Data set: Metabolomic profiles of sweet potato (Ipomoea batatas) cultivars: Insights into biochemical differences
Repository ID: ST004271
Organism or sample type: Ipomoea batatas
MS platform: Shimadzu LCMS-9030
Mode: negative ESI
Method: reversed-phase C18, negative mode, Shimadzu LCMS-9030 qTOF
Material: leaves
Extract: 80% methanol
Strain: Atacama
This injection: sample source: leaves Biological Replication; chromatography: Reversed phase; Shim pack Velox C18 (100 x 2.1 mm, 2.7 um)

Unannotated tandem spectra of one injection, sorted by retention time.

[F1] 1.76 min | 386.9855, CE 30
  118.9414, 100

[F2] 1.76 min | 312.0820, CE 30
  137.0193, 100

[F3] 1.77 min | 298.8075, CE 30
  124.7431, 14
  126.9046, 100

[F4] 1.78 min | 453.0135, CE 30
  262.9640, 100

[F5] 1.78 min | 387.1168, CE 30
  118.9432, 100

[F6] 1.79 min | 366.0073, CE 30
  120.0513, 69
  120.9959, 100

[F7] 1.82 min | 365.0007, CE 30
  119.0499, 85
  120.9957, 100
  210.9918, 25

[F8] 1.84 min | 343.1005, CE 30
  123.9567, 100

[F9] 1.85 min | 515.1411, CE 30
  191.0564, 100

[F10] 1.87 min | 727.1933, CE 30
  560.8303, 100

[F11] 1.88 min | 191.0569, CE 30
  100.9334, 100

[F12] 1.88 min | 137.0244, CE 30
  108.0209, 100

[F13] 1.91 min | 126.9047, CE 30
  126.9032, 100

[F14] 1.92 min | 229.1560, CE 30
  104.6526, 100

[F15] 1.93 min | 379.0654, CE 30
  173.0457, 100

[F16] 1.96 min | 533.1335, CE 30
  191.0559, 100

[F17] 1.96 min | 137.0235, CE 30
  108.0216, 100

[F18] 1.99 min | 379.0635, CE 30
  135.0447, 46
  173.0449, 100

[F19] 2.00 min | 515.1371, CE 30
  191.0566, 100

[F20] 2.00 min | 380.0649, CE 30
  258.4639, 100

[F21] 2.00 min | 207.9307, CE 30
  150.8613, 100

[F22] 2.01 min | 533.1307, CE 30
  191.0558, 100

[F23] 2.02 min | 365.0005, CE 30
  120.9962, 100

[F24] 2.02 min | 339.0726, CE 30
  177.0183, 100

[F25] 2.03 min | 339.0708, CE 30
  177.0192, 100

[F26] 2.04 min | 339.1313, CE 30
  133.0302, 16
  177.0185, 100

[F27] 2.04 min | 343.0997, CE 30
  150.2595, 50
  165.0176, 100
  189.8256, 39

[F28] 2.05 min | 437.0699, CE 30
  179.0355, 40
  201.0165, 60
  391.0688, 100

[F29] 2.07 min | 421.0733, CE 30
  135.0460, 41
  173.0459, 36
  179.0361, 40
  201.0178, 100
  375.0713, 26

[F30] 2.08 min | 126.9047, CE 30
  126.9038, 100

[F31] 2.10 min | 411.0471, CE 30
  179.0352, 100
  191.0536, 46
  201.0163, 77

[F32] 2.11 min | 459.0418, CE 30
  135.0428, 55
  179.0336, 90
  391.0660, 100

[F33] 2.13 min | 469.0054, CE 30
  187.5318, 29
  262.9681, 100

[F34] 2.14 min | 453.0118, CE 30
  262.9647, 100

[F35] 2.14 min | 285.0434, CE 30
  119.0500, 100

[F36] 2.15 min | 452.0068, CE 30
  217.9695, 74
  247.9783, 100
  275.9686, 58
  406.0034, 93

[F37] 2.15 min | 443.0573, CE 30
  200.2680, 24
  201.0189, 100

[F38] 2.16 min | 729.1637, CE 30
  375.0715, 100

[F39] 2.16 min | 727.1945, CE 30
  199.0265, 100

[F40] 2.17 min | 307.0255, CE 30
  119.0504, 100

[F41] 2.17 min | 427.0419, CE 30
  135.0432, 36
  201.0173, 65
  207.0490, 100
  391.0626, 99

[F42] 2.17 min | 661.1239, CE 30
  307.0241, 100
  375.0715, 79

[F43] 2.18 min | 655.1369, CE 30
  120.9955, 84
  207.0518, 100
  307.9638, 16

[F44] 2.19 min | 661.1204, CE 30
  142.9761, 58
  173.0471, 38
  307.0278, 100
  375.0702, 86

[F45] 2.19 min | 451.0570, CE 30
  179.0343, 95
  207.0538, 100

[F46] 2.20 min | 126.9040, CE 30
  126.9049, 100

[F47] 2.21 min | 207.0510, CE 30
  101.0229, 100

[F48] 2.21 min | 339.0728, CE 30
  177.0192, 100

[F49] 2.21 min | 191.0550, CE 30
  160.0533, 100

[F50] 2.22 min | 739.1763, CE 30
  207.0521, 100

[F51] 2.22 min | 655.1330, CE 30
  120.9962, 42
  207.0510, 100
  285.0511, 18

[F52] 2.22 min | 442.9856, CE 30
  135.0427, 18
  201.0166, 100
  375.0681, 38

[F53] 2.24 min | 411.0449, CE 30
  173.0426, 40
  179.0368, 65
  201.0168, 100

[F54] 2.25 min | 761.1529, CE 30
  391.0667, 100

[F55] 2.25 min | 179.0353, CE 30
  134.0370, 100

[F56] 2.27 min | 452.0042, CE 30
  247.9766, 100

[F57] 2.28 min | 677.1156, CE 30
  307.0248, 65
  350.0814, 11
  391.0637, 100

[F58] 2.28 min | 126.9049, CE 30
  126.9036, 100

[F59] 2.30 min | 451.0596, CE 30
  179.0329, 83
  207.0555, 100

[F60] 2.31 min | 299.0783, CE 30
  126.9046, 100

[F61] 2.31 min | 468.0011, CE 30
  232.9536, 36
  234.9697, 100

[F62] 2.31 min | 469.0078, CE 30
  262.9641, 100
  308.1432, 23

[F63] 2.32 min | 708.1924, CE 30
  173.0444, 100
  179.0352, 38
  180.0384, 31
  191.0604, 66
  353.0813, 26
  354.0902, 49
